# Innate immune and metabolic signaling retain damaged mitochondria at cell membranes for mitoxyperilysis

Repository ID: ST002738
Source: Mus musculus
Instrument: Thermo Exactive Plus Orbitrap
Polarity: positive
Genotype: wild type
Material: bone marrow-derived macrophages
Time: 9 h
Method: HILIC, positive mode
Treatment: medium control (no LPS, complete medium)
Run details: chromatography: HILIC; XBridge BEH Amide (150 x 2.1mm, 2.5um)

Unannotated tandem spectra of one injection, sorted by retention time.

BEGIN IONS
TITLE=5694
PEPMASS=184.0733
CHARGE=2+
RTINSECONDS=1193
60.0810 13
71.0730 2
86.0964 59
98.9841 2
104.1070 2
124.9999 40
184.0734 100
END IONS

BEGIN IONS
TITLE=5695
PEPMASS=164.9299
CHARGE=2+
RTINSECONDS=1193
62.9819 38
119.0190 1
120.0808 1
120.9662 1
142.0348 1
164.9301 100
END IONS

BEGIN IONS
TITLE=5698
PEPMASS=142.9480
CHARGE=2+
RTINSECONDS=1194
55.0545 6
57.0701 6
58.0735 6
72.0808 9
73.0760 7
97.1012 6
99.0916 7
124.9376 100
125.1074 44
142.9481 70
END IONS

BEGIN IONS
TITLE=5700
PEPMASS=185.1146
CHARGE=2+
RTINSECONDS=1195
61.0842 1
65.9933 1
79.6866 1
87.0998 15
89.8080 1
124.9999 10
126.0034 2
151.5343 1
161.9296 1
185.1149 100
END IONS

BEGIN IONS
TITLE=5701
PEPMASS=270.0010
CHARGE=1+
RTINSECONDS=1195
104.9923 100
105.9957 49
END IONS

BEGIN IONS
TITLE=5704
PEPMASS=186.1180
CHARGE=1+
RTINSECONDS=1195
86.0964 4
124.9376 100
127.0041 3
142.9483 3
167.9798 3
186.1182 12
END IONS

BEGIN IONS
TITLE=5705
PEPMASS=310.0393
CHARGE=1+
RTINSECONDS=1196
86.0964 6
104.9923 6
124.9375 2
168.9637 100
228.0370 20
END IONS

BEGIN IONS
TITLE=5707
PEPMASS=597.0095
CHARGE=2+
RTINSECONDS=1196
104.9923 100
186.9120 4
186.9954 92
268.9147 11
268.9981 12
END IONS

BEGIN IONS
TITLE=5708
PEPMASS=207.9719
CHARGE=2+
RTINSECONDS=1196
62.9819 10
70.0652 6
104.0082 4
106.0239 64
139.1230 22
148.9352 50
148.9860 6
164.9300 32
165.1387 26
207.9722 100
END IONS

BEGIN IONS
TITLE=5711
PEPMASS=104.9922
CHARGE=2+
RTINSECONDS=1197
52.1355 71
60.2285 71
82.6096 73
85.2313 87
87.4501 71
88.5343 90
102.2059 100
107.6199 74
112.1638 76
122.1582 81
END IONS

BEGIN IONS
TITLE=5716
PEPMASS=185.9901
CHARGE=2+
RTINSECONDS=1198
86.0964 7
124.9376 100
127.0041 5
142.9481 3
167.9796 3
185.9904 2
END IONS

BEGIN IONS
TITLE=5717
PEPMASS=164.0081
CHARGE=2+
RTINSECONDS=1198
55.0545 2
56.0579 2
57.0702 10
58.0735 12
62.9819 2
89.0597 10
90.0631 8
120.0033 6
120.9661 100
164.0083 5
END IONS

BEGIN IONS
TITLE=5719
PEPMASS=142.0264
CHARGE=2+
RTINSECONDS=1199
55.0546 45
57.0702 100
59.0494 7
60.0446 13
83.0856 13
97.0649 7
101.0962 8
119.0191 7
125.1073 6
142.0264 14
END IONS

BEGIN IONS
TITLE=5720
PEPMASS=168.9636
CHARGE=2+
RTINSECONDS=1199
81.0699 35
85.0283 7
95.0855 18
109.0648 46
111.0804 6
114.0913 5
123.0807 28
123.1168 6
124.1122 5
168.9638 100
END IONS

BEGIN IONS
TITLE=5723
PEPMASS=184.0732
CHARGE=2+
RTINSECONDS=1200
60.0810 13
71.0730 2
86.0964 60
98.9841 2
104.1069 2
124.9999 39
184.0733 100
END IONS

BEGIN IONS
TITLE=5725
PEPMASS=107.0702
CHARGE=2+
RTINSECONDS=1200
62.7731 3
63.0443 9
67.8610 3
76.3641 4
89.0597 100
90.5843 3
91.6226 5
97.3934 3
112.2989 4
116.8170 3
END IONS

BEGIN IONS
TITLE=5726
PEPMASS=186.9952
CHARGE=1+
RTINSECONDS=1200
88.0216 7
104.9923 100
END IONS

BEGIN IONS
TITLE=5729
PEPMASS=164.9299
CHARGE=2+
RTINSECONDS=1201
62.9819 40
95.0855 2
119.0190 3
120.0808 2
120.9661 2
122.0964 2
142.0351 3
147.1167 1
148.1121 1
164.9301 100
END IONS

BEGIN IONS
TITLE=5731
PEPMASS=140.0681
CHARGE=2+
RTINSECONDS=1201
74.0964 43
96.0783 1
98.9753 6
98.9841 2
114.0890 10
116.9720 4
116.9859 5
134.9964 3
140.0682 100
END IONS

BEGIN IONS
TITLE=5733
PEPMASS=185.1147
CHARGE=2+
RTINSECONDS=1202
60.0810 4
61.0843 6
86.0964 1
86.5666 1
87.0998 42
107.0856 1
124.9999 20
126.0031 12
175.5662 1
185.1149 100
END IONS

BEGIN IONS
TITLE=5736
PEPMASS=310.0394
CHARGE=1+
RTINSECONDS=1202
86.0964 7
104.9924 3
168.9637 100
228.0371 19
END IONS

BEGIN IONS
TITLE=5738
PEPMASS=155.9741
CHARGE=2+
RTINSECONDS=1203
58.0654 9
70.9579 9
87.0916 4
88.9684 5
95.0604 5
110.0713 100
111.9844 13
132.9583 28
139.1231 4
150.9689 35
END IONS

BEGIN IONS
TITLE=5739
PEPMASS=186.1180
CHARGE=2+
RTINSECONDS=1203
60.0810 4
86.0964 21
88.1031 3
124.9375 100
127.0041 15
138.0551 3
142.9480 3
144.0657 2
167.9797 4
186.1182 21
END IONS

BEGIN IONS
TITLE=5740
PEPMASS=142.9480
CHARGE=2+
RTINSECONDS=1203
55.0546 8
57.0701 9
72.0808 14
73.0760 9
83.0856 7
91.6234 10
99.0917 13
124.9376 65
125.1074 100
142.9481 45
END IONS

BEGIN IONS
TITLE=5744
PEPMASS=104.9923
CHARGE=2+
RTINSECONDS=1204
58.7940 83
77.3736 98
87.0304 96
102.2570 76
111.2990 100
END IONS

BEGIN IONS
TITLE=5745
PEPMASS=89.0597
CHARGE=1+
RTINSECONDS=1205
58.0291 4
71.0687 3
72.0444 6
72.0809 5
89.0597 100
END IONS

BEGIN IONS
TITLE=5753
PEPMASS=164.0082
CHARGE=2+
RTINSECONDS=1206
55.0545 7
56.0579 8
57.0702 24
58.0735 22
89.0597 21
90.0631 13
102.0995 4
107.0703 2
120.9662 100
164.0085 3
END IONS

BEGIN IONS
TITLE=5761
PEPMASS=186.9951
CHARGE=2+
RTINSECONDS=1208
67.0544 4
83.0855 19
87.0998 2
88.0216 73
98.9842 19
104.9923 100
105.0482 5
124.9376 2
140.9949 11
END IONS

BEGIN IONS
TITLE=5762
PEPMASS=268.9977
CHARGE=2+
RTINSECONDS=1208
57.0702 9
68.9972 2
104.9923 100
111.0077 10
139.0027 53
157.0132 18
END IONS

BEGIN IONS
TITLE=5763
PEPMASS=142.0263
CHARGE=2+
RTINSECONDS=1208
55.0546 41
57.0702 100
60.0446 14
70.0651 6
83.0855 13
97.0647 7
101.0962 9
118.9673 7
119.0190 9
142.0264 9
END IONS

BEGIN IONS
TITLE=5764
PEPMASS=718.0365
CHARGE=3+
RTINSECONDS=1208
209.0920 28
213.0869 100
226.1184 98
240.1339 35
244.1287 38
260.1966 22
332.1267 21
344.1266 56
415.1643 30
544.2076 42
END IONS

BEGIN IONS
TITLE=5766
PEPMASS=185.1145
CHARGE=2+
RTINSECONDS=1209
60.0810 8
61.0843 13
86.0964 3
87.0998 100
98.9840 4
105.1104 3
124.9999 47
126.0031 23
185.1148 45
END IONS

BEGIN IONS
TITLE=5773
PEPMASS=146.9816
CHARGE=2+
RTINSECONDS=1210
64.9274 9
73.0841 5
84.0444 100
84.0808 12
99.0917 5
101.0709 8
123.9644 60
130.0500 91
130.0864 8
146.9817 18
END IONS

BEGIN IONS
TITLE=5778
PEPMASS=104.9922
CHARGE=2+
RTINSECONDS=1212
59.0494 16
61.0286 28
73.9615 13
87.0440 100
91.6210 23
91.6235 20
92.0614 15
111.9561 13
121.5082 15
124.1368 14
END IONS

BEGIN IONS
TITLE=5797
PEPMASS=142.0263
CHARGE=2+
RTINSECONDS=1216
55.0546 49
57.0702 100
60.0447 10
70.0652 6
83.0855 13
97.0649 5
101.0962 7
118.9675 9
119.0191 9
142.0268 9
END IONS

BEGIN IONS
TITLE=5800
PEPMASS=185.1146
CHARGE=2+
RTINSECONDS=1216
60.0810 9
61.0844 13
86.0965 3
87.0998 100
98.9842 4
105.1103 2
124.9999 43
126.0032 26
185.1148 26
END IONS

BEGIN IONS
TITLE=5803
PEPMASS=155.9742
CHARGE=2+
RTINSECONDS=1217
58.0654 2
70.9579 5
83.0603 3
95.0603 7
110.0713 100
111.9844 6
132.9583 15
150.9689 17
END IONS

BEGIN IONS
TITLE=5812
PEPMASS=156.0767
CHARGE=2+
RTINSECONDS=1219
70.9579 6
83.0603 3
95.0604 6
110.0713 100
111.9844 8
132.9583 19
150.9689 18
156.0768 19
END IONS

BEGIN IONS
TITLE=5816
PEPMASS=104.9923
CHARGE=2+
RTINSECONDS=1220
51.5378 11
53.1726 10
54.0121 11
61.0287 16
69.0336 15
72.7075 13
87.0441 100
95.0492 21
110.3290 15
END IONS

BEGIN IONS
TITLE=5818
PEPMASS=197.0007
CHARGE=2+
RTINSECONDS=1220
70.9579 14
88.9685 7
111.9845 76
114.9479 4
129.9950 24
132.9583 68
150.9689 100
155.9743 77
168.9796 4
173.9849 70
END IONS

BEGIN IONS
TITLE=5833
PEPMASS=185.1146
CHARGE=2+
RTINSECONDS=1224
60.0810 11
61.0844 13
86.0965 3
87.0998 100
98.9841 4
105.1104 2
124.9999 49
126.0032 28
185.1148 21
END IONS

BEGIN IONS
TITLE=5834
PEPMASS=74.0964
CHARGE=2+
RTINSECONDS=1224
56.0498 1
57.0338 1
74.0964 100
END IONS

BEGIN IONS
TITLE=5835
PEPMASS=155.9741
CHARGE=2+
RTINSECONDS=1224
70.9579 7
83.0603 3
88.9684 2
95.0604 6
110.0713 100
111.9844 7
132.9583 20
150.9689 19
END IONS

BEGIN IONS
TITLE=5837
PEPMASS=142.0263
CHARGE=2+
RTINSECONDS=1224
55.0545 43
57.0702 100
60.0446 10
70.0651 5
83.0855 13
97.0648 9
101.0961 9
118.9673 13
119.0190 8
125.1074 5
END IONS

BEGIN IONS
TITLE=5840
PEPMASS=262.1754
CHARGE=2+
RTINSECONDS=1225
60.0559 31
70.0652 100
84.0808 87
86.0964 14
112.0869 21
115.0866 14
175.1189 30
202.9771 22
245.1241 30
262.1752 22
END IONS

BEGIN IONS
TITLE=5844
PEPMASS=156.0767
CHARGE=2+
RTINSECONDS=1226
70.9579 7
72.9371 2
83.0603 3
88.9684 2
95.0603 7
110.0713 100
111.9844 9
132.9583 24
150.9689 20
156.0768 18
END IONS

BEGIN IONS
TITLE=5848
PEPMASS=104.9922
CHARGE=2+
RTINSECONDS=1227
52.7835 16
72.9865 15
79.0542 19
86.0034 15
87.0441 100
91.6224 40
95.0492 25
103.0542 21
107.6967 14
108.3048 17
END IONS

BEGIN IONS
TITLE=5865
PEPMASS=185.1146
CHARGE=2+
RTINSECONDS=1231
60.0810 10
61.0843 13
72.0763 2
86.0963 3
87.0998 100
98.9841 3
105.1103 3
124.9998 46
126.0031 28
185.1147 19
END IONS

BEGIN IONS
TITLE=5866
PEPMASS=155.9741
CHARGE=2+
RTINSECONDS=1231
70.9579 10
72.9371 3
83.0603 3
88.9684 3
95.0603 6
110.0713 100
111.9844 13
132.9583 34
150.9688 27
155.9742 3
END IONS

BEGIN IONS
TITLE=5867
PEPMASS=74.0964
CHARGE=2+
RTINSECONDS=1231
56.0498 1
57.0338 2
74.0964 100
END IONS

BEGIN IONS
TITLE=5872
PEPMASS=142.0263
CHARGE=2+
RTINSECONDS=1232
55.0546 42
57.0702 100
60.0446 13
83.0854 12
91.6209 9
91.6240 4
101.0961 7
118.9675 15
119.0191 9
142.0265 7
END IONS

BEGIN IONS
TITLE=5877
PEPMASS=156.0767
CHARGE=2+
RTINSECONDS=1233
70.9579 8
83.0604 3
95.0604 7
110.0713 100
111.9844 9
132.9583 23
150.9689 20
156.0768 19
END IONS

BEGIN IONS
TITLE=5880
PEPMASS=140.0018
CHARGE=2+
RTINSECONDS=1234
56.9651 15
74.0964 5
98.9753 100
116.9859 85
134.9965 42
153.0070 5
END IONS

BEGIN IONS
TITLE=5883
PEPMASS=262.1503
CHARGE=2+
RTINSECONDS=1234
60.0559 25
70.0652 100
84.0808 67
86.0964 49
112.0869 21
115.0866 14
175.1190 36
202.9772 95
245.1241 29
262.1508 46
END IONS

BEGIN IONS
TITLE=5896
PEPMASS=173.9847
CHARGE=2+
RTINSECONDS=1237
70.9579 17
111.9844 41
129.9951 23
131.9743 100
132.9583 74
149.9848 46
150.9689 86
155.9743 37
173.9848 33
191.9955 7
END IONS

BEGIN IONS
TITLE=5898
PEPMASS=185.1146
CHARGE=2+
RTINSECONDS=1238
60.0810 11
61.0844 13
86.0964 3
87.0998 100
98.9842 3
105.1103 3
124.9999 44
126.0032 27
185.1148 21
END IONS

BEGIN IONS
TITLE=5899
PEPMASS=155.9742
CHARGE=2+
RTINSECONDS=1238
70.9579 11
72.9371 3
83.0604 3
88.9684 2
95.0604 6
110.0713 100
111.9844 12
132.9583 32
150.9689 28
155.9743 3
END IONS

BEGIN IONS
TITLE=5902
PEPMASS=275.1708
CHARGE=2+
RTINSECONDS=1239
84.0808 100
101.0710 3
101.1074 10
129.1022 23
130.0499 6
147.0764 10
147.1128 2
258.1446 3
275.1710 4
END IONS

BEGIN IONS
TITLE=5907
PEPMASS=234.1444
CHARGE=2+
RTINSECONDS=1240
84.0808 100
101.1074 5
102.0913 2
129.1022 14
130.0863 5
147.1128 6
217.1180 4
234.1446 5
END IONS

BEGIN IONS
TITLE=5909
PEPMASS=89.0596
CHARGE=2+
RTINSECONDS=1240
58.0290 6
62.0551 3
70.9558 3
72.0444 7
72.0808 3
78.6625 4
85.0279 3
89.0597 100
93.1687 4
105.3030 3
END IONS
